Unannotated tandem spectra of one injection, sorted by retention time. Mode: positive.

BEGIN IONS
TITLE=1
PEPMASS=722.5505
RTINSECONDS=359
264.2722 2
280.2624 1
462.8000 1
502.4856 2
502.5152 3
520.4965 3
520.5143 4
528.5104 2
682.4440 4
682.4680 1
693.0114 11
703.5781 2
703.5968 1
722.5499 100
END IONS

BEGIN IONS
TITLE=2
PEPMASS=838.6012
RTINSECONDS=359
184.0744 14
780.5537 100
838.6050 14
END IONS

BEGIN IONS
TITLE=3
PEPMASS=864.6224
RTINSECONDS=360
184.0732 10
806.5696 100
864.6195 17
END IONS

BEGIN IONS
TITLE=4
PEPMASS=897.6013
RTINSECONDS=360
184.0733 19
703.5748 100
897.6021 18
END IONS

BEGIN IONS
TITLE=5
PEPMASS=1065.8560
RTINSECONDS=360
184.0729 22
542.4890 11
543.4914 4
666.4974 17
703.5768 100
704.5635 13
704.5879 13
725.5546 78
784.5685 5
806.5496 7
1065.8427 63
END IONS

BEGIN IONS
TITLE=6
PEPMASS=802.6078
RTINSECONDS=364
184.0738 18
219.1739 11
220.1760 5
619.4694 31
743.4613 35
744.5513 100
END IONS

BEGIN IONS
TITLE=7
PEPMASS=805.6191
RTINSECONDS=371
146.9808 6
184.0740 100
600.5061 17
621.4819 17
622.4862 73
645.4791 6
745.4835 16
746.4842 99
782.5674 34
END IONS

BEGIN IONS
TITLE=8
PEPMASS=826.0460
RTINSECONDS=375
184.0747 25
367.1938 4
478.3324 18
496.3351 3
550.3287 17
551.3177 3
623.5000 10
624.5122 3
697.9178 6
767.5797 3
786.4504 11
806.5651 60
807.5659 9
826.0448 100
END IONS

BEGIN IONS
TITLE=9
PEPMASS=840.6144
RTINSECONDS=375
184.0743 13
782.5687 100
840.6212 16
END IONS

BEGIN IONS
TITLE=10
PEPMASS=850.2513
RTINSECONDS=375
223.0675 4
281.0521 11
297.0796 3
341.0184 11
355.0683 35
371.1053 25
429.0903 19
445.1241 17
503.1002 7
519.1349 7
806.5773 4
815.2321 5
820.4952 4
850.2529 100
END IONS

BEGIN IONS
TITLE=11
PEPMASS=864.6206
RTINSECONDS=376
184.0740 11
806.5670 100
864.6211 13
END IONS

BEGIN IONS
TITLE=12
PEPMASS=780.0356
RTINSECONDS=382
184.0728 58
185.0752 6
758.5666 70
759.5701 100
760.5723 43
END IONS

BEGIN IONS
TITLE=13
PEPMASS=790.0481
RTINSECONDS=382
184.0721 11
478.3324 13
502.3100 4
502.3318 8
503.3299 4
526.3246 8
600.4886 5
649.5142 18
661.4169 3
661.9220 5
737.4265 3
758.5715 6
782.5604 8
790.0403 100
END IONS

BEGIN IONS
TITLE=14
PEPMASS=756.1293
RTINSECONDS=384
184.0731 100
END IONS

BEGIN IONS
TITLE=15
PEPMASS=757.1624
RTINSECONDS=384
184.0725 100
185.0721 5
733.5450 4
754.5175 5
755.5482 7
END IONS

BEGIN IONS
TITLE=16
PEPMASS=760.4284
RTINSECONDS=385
184.0732 100
185.0763 44
186.0778 18
758.1328 7
END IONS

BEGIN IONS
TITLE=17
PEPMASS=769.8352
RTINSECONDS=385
184.0723 14
579.5342 10
580.5361 100
597.4830 5
721.4750 7
752.5473 7
758.5655 44
759.5722 11
END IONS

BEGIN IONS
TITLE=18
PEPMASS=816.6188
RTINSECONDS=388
184.0734 13
758.5685 100
816.6196 16
END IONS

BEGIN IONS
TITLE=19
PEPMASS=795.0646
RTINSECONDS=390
184.0731 42
579.5331 100
758.5663 25
759.5684 22
778.5627 15
780.5530 29
781.5549 23
782.5690 15
783.5674 12
784.5800 44
785.5872 46
786.5887 44
787.5943 19
795.0691 17
END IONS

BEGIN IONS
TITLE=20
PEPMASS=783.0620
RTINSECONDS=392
184.0735 100
758.5732 5
759.5725 4
780.5490 6
781.5551 4
END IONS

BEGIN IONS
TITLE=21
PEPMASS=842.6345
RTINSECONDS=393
184.0734 11
784.5839 100
842.6368 15
END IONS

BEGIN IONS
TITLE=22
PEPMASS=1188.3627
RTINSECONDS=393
184.0735 8
784.5847 100
785.5891 20
786.5898 4
806.5680 11
807.5682 10
808.5812 49
809.5886 10
1188.3685 10
END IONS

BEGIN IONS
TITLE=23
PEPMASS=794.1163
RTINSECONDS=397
184.0735 28
784.5840 64
785.5887 100
786.5892 52
END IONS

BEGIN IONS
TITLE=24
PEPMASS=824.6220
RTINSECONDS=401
184.0737 13
766.5750 100
824.6205 21
END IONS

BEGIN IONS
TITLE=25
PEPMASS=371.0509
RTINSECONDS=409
59.0630 29
111.0423 28
116.9678 88
129.0578 50
159.0127 13
195.0306 72
195.0432 91
207.8951 31
268.2597 100
310.9753 19
311.0102 37
329.0089 67
354.3574 70
354.3792 30
END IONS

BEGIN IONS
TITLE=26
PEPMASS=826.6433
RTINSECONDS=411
184.0729 16
768.5870 100
826.6389 20
END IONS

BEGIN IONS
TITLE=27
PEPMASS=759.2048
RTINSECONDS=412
184.0726 100
185.0755 12
END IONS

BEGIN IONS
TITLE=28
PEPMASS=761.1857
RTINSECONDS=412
184.0729 100
185.0762 13
END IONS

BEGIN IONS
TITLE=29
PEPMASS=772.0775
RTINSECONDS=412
184.0734 100
185.0744 10
504.3433 4
599.5065 7
600.5023 8
723.4913 9
724.4976 10
758.5637 5
760.5862 74
761.5847 69
766.5721 5
772.0709 26
END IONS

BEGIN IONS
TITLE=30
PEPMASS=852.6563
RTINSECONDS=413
184.0729 11
794.6038 100
852.6581 12
END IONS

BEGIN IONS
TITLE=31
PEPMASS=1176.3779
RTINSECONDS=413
184.0741 9
759.5701 10
760.5821 100
761.5898 30
762.5771 7
782.5711 24
783.5574 16
784.5833 7
786.5775 12
794.6058 14
798.5966 17
808.5992 8
810.6005 9
832.5515 15
END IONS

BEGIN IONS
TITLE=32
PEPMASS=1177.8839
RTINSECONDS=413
184.0727 9
760.5820 100
761.5840 46
762.5908 7
782.5652 4
834.5949 50
835.6019 25
END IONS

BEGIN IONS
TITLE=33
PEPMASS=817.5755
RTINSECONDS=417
184.0735 10
502.3249 3
506.3629 5
526.3240 4
675.4411 3
758.5065 5
758.5426 2
759.5747 13
765.4703 2
786.5964 8
807.5695 2
810.5984 23
811.5991 3
817.5791 100
END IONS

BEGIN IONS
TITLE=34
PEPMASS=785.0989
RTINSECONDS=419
184.0732 100
185.0761 9
761.5914 6
782.5601 7
END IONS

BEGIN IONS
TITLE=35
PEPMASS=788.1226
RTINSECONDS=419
184.0732 100
185.0762 21
END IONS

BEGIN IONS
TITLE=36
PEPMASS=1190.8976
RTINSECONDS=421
184.0737 7
786.6010 100
787.6045 20
808.5790 39
809.5853 20
810.5994 41
1190.8928 19
END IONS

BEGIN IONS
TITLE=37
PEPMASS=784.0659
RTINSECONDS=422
184.0726 100
185.0773 6
761.5884 5
END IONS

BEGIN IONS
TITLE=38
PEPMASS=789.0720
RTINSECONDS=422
184.0731 100
185.0762 25
186.0774 11
END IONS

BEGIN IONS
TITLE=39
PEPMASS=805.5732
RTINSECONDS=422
184.0729 9
186.0929 2
502.3231 12
506.3651 8
603.5266 2
663.4395 6
665.4540 5
765.4813 8
782.5775 2
784.5992 3
786.5956 28
787.5918 4
787.6165 3
805.5737 100
END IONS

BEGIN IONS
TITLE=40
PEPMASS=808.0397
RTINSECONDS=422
184.0734 45
185.0759 5
625.5195 10
749.5087 15
786.5995 87
787.6000 100
788.6055 36
END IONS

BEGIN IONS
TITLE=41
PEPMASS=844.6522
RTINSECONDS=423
184.0733 11
786.5983 100
844.6516 14
END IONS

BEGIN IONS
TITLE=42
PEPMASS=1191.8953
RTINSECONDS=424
184.0727 8
786.5989 100
787.5999 55
788.6034 6
808.5823 5
809.5842 6
810.5988 45
811.6009 28
812.6076 4
1191.8876 6
END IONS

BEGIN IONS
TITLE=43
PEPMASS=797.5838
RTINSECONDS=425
184.0731 78
185.0769 6
625.5169 10
749.5050 14
786.5963 100
787.5989 10
788.6083 8
789.6078 5
END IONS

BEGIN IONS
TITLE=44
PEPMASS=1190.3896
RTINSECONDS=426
184.0733 7
749.5049 5
774.5947 8
786.5988 100
787.5977 22
808.5816 100
809.5862 15
810.5974 7
1190.3813 58
END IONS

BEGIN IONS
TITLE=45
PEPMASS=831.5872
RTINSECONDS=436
184.0731 16
467.3657 2
506.3657 3
528.3476 8
629.5551 2
648.5019 4
648.5659 3
689.4539 4
773.6163 25
786.6040 12
810.5809 6
812.6158 23
813.6172 3
831.5886 100
END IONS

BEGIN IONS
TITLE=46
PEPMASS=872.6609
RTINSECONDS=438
184.0734 10
813.6185 11
814.6196 100
872.6625 46
END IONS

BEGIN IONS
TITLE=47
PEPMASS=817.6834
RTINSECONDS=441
184.0735 22
759.6348 100
817.6762 43
END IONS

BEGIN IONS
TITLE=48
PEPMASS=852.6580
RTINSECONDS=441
184.0734 12
794.6006 100
852.6472 41
END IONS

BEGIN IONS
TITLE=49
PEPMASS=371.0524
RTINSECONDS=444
59.0632 25
101.0646 7
116.9645 4
116.9705 18
195.0358 53
268.2575 34
310.9740 9
310.9990 12
328.9902 10
329.0122 14
371.0533 100
END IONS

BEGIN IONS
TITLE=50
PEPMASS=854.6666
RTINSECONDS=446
184.0736 11
796.6191 100
854.6695 14
END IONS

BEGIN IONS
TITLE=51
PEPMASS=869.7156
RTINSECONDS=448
184.0727 18
811.5950 8
811.6671 100
869.7167 12
END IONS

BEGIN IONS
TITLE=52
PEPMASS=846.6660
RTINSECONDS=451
184.0732 11
788.6151 100
846.6613 23
END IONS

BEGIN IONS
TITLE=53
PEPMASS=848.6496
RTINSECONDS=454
184.0737 14
789.6160 2
790.6220 13
848.6526 100
END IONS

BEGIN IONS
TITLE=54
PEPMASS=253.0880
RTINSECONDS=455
59.0634 40
116.9688 60
134.9784 4
195.0362 100
253.0896 11
END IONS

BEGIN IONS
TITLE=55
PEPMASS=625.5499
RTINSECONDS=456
59.0622 82
59.0703 12
195.0316 25
237.0835 42
625.5425 100
END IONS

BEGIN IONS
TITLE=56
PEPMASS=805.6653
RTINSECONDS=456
184.0727 19
622.4722 1
622.4966 2
746.4688 2
746.5902 1
747.6118 4
773.6529 3
774.6414 1
774.6586 3
788.6163 2
795.6354 4
796.6370 5
800.6896 1
805.6706 100
END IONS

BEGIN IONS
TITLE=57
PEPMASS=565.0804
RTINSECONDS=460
195.0357 25
268.9498 4
310.9951 6
329.0096 12
371.0550 100
565.0798 9
END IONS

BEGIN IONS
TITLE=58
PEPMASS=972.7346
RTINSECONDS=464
264.2661 28
282.2805 4
612.6091 12
630.6113 94
648.6301 17
778.6647 12
792.6697 7
954.7159 78
972.7314 100
END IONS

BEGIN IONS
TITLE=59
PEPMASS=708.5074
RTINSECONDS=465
495.2654 24
551.3285 28
607.3902 54
651.2006 9
663.4543 98
667.2364 45
708.5109 100
END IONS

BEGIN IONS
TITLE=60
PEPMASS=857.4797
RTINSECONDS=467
184.0734 15
195.0367 24
799.6658 100
857.4843 42
END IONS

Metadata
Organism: Homo sapiens
Run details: treatment: before aromatase inhibitor therapy; clinical group: no significant arthralgia, stayed on therapy; time: baseline; method: positive mode; material: serum
Project: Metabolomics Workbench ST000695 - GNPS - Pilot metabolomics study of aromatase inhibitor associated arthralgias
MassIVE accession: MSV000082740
